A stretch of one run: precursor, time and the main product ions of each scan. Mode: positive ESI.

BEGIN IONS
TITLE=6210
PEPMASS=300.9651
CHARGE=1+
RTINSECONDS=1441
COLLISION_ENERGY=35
269.9571 91
263.9419 94
249.8266 80
228.0479 78
226.0217 100
123.9306 82
64.0889 73
64.0806 89
59.9151 90
END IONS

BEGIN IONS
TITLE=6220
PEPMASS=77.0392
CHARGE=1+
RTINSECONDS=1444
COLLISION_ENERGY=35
77.0392 100
75.5056 7
74.3570 6
72.3135 6
69.3440 7
69.3191 9
67.0915 6
66.5887 8
64.6149 7
63.8427 8
60.0407 7
55.0806 6
53.0393 21
51.0238 95
50.0159 24
END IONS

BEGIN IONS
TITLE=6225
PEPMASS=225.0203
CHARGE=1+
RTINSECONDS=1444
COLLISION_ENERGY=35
218.1221 2
216.0724 12
208.1813 5
206.9341 2
202.0216 5
199.0420 7
198.9709 6
198.9335 2
181.0310 5
179.1656 2
179.0055 9
176.0255 100
175.9923 4
158.0150 65
157.9824 3
153.0094 66
134.9990 64
125.0833 2
116.9890 5
100.0953 2
96.0813 7
76.8947 2
75.9006 2
57.0344 1
END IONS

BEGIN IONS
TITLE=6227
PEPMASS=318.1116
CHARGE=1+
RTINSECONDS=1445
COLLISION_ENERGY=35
318.1118 6
313.1064 100
295.0959 83
294.9373 2
292.9220 4
290.0903 85
288.0747 16
286.0591 8
283.9351 2
277.0870 3
272.0804 17
272.0436 16
270.0639 21
268.9456 2
268.0489 11
254.0331 24
248.0436 47
230.0329 17
224.9447 8
219.0173 9
217.1544 3
206.9340 5
201.0068 6
132.1687 2
128.0560 4
125.1549 2
109.9156 3
END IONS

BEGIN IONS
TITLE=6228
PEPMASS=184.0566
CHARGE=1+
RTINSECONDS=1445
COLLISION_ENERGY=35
179.0695 5
179.0513 34
179.0238 39
178.9337 9
178.0234 9
161.0587 26
161.0408 100
161.0134 24
160.0121 7
156.0078 70
155.0067 27
143.0485 26
143.0302 30
138.0428 10
137.9974 64
136.9965 19
136.0454 47
135.0615 43
120.0328 12
120.0145 7
119.9950 6
119.9872 5
118.0352 39
117.0512 63
113.1078 8
109.9607 4
100.0248 12
57.9395 4
END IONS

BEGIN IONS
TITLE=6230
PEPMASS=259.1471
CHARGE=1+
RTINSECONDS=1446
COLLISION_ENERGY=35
251.0981 36
235.9924 58
219.9001 94
212.9886 100
212.9766 59
212.9615 28
209.9680 68
162.8450 30
158.8571 41
END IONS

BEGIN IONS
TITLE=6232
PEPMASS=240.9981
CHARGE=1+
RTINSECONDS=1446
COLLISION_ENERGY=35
236.0143 35
235.9710 5
232.9459 14
230.9989 7
218.0026 47
217.9699 31
216.9699 3
214.9362 9
212.9978 100
212.9880 24
212.0007 5
211.0006 4
199.9595 4
196.9373 3
194.9867 100
193.9903 6
192.0029 14
188.9354 6
173.9922 23
173.9593 6
171.1126 29
170.9252 5
168.9868 16
163.8042 4
155.9823 5
150.9765 54
136.1320 3
132.9657 20
125.1075 17
100.8561 3
99.8794 4
91.8583 3
END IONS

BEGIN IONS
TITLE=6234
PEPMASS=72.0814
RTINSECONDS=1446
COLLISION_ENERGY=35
72.0815 100
57.0581 6
55.0550 19
53.0393 1
END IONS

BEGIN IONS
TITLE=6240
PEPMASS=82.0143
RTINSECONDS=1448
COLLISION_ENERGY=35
82.0144 2
80.0350 25
77.0090 2
71.0297 100
62.0245 6
58.9985 1
56.9656 3
END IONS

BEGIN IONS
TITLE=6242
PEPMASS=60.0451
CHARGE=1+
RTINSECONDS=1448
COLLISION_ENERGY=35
60.0451 100
END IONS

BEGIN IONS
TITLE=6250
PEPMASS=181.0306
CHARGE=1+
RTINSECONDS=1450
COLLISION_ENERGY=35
181.0310 1
176.0253 48
158.0148 30
155.0134 2
153.0094 100
134.9989 80
116.9885 5
END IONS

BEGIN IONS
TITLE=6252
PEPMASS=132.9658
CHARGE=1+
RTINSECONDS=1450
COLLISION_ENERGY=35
132.9661 49
105.0703 31
88.0220 37
72.0815 100
61.9154 28
61.9059 27
59.9217 29
END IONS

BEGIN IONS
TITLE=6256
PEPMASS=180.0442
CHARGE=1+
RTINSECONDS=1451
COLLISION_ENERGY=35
176.0255 3
174.9920 12
174.9847 5
157.0287 6
156.9956 2
156.9807 7
153.0094 6
152.0229 24
134.9988 5
134.0125 100
116.0021 29
97.9917 12
95.1149 1
79.0225 1
78.9854 1
71.9174 1
57.0705 3
56.9655 8
53.9220 1
END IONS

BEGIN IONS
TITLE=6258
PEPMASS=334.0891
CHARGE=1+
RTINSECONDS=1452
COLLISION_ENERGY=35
329.0822 6
311.0723 6
310.9153 5
306.0679 69
304.0522 6
288.0572 100
286.0413 14
270.0470 6
226.9687 3
220.9133 4
88.0535 3
69.9177 4
61.9646 3
61.9339 4
END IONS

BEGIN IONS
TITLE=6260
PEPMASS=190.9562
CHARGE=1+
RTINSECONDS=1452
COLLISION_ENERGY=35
190.9563 100
180.1797 2
105.9903 3
100.9489 2
82.0002 2
END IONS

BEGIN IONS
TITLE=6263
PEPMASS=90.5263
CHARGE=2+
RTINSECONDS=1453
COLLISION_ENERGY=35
136.0834 2
119.0990 3
115.2410 2
88.0237 14
85.5210 3
84.4309 2
79.0184 21
76.5158 32
74.9758 3
74.0877 2
73.0848 7
72.0814 100
72.0451 5
70.0657 5
69.9284 2
69.4019 3
67.5105 23
63.9183 3
60.0452 9
57.0724 2
56.9655 62
END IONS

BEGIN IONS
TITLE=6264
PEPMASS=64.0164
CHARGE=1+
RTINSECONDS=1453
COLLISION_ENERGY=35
61.9106 74
61.8989 69
55.2213 100
55.2033 83
55.1805 71
52.7719 62
END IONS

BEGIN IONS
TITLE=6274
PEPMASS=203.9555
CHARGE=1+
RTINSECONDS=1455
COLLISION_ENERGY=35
203.9557 10
198.9193 13
180.9775 6
180.9395 14
180.9086 18
178.0142 67
173.0086 29
162.9289 16
160.0119 5
160.0035 6
154.9980 100
154.9689 5
139.1176 5
136.9874 7
136.9499 31
114.0874 5
111.9943 4
66.0979 5
56.9769 4
END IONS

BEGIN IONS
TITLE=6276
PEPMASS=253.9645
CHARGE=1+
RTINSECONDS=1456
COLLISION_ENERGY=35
253.9643 7
248.9469 8
230.9489 100
212.9382 88
128.9537 18
50.0532 4
END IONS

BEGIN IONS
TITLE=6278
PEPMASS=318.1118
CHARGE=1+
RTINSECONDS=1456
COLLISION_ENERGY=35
318.1132 4
313.1064 100
295.0960 64
295.0660 3
292.9231 22
290.0905 71
288.0753 15
286.0596 7
277.0870 3
272.0801 19
272.0435 14
270.0645 19
268.0494 7
254.0329 23
248.0435 39
230.0332 15
225.0317 2
219.2527 2
219.0171 9
217.9493 12
206.9344 4
201.0070 7
146.0661 2
128.9538 3
115.0793 2
70.0020 2
67.0957 2
END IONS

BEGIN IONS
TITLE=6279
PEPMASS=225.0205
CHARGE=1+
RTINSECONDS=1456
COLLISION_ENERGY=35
216.0795 22
215.9096 3
208.1809 10
202.0214 4
201.9633 2
199.0415 9
198.9709 28
198.9618 5
198.9332 10
181.0311 6
180.9603 10
179.0240 4
179.0056 9
176.0254 100
175.9922 6
166.8177 3
158.9998 3
158.0150 75
157.9816 6
154.0100 3
153.0095 61
140.0042 3
139.1234 3
134.9989 67
122.8618 2
116.9886 6
113.1077 3
96.0812 12
79.0366 3
70.0658 5
58.0767 2
END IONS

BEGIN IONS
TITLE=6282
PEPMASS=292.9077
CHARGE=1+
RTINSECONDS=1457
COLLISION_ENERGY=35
292.9081 25
288.0577 4
266.9291 2
252.9301 1
226.9365 11
128.9536 100
END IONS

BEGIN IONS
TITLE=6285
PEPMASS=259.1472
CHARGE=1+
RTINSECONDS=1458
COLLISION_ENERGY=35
237.2165 33
219.9058 39
219.8951 100
151.9691 29
83.9455 40
73.0643 37
END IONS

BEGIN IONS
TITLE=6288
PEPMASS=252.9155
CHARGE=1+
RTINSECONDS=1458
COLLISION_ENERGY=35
230.9487 1
226.9715 1
226.9364 27
212.9382 1
200.9566 2
128.9536 100
78.0416 1
END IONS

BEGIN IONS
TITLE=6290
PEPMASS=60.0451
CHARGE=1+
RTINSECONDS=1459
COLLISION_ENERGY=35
60.0451 100
END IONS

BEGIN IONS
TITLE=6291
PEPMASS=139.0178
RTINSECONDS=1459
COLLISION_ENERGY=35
134.0123 54
130.1149 9
116.0021 59
98.0971 12
97.9918 35
72.9875 8
56.9655 100
END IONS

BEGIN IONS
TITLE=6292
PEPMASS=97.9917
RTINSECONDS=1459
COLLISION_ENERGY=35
97.9916 1
74.9759 1
56.9655 100
END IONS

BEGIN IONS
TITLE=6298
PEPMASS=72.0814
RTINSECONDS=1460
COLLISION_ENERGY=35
72.0815 100
57.0581 8
56.0502 1
55.0550 22
END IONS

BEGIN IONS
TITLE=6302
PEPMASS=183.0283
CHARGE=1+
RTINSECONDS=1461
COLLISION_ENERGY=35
178.0740 2
178.0227 55
165.1282 2
165.0907 3
160.0624 10
160.0123 25
159.0614 2
155.0068 100
154.0733 2
154.0101 4
153.0096 5
142.0522 7
137.0464 2
136.9964 78
135.9999 3
135.9918 5
134.9990 3
119.0359 3
118.9863 5
117.9816 2
110.0718 2
105.0610 2
103.9141 2
95.0858 2
78.9411 2
END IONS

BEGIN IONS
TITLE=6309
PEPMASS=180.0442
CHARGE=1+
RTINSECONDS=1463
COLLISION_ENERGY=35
174.9916 15
172.1842 2
161.0206 2
157.0454 3
157.0282 8
156.9809 8
153.0091 4
152.0229 27
134.9987 2
134.0125 100
116.9108 1
116.0021 33
108.1029 2
107.0706 2
101.0958 1
97.9917 14
96.8753 1
78.9961 2
63.9928 1
62.9824 3
57.0706 2
56.9655 5
56.9360 1
END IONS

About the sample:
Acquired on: Q Exactive
Study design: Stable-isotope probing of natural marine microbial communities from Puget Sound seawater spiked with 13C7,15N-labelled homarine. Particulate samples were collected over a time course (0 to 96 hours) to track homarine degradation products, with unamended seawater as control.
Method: HILIC positive mode DDA
Dose: 90 nM
Treatment: 13C7,15N-labelled homarine
Latitude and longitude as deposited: 48.15 N, 123.01 W
Setting: Puget Sound seawater, 8 m depth, summer
Time: 24 hours
Material: marine particulate matter on filter
Study: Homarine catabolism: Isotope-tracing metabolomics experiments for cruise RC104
